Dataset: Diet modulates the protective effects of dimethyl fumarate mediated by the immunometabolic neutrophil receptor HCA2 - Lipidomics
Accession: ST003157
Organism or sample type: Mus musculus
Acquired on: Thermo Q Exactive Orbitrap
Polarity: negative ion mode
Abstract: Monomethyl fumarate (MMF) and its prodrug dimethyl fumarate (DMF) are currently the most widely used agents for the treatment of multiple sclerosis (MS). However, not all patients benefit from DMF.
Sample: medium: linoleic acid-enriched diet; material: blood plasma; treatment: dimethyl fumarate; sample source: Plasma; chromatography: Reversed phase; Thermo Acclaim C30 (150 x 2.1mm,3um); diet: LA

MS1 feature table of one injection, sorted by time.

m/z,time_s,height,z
862.596,675,4.4e5,-
960.549,675,2.6e5,-
1391.928,678,7.4e5,-
826.564,678,6.7e5,-
850.563,678,6.6e5,-
792.556,678,6.3e5,-
2537.739,678,5.9e5,1
758.536,678,5.0e5,-
1628.188,678,3.2e5,1
1578.147,678,2.6e5,-
834.566,681,9.8e5,1
2407.711,681,6.5e5,-
1644.959,681,4.3e5,-
2435.743,681,4.0e5,-
1690.114,681,2.6e5,-
2605.723,681,2.2e5,1
1777.163,681,1.3e5,-
1702.165,681,1.3e5,-
793.623,684,8.9e5,1
931.553,684,8.4e5,1
1639.239,684,6.2e5,-
902.518,684,5.8e5,1
1820.145,684,5.7e5,1
1717.144,684,4.0e5,1
1688.103,684,3.8e5,-
784.552,684,2.7e5,1
1785.135,684,2.2e5,-
2253.462,684,2.1e5,-
1575.189,684,1.2e5,-
2675.727,684,1.2e5,-
2561.762,684,1.1e5,-
921.633,688,7.6e5,1
901.589,688,6.7e5,1
1102.543,688,6.2e5,1
892.608,688,6.2e5,1
815.633,688,4.1e5,-
1888.130,688,3.4e5,1
872.565,688,3.3e5,1
1707.228,688,2.9e5,-
980.585,688,1.7e5,1
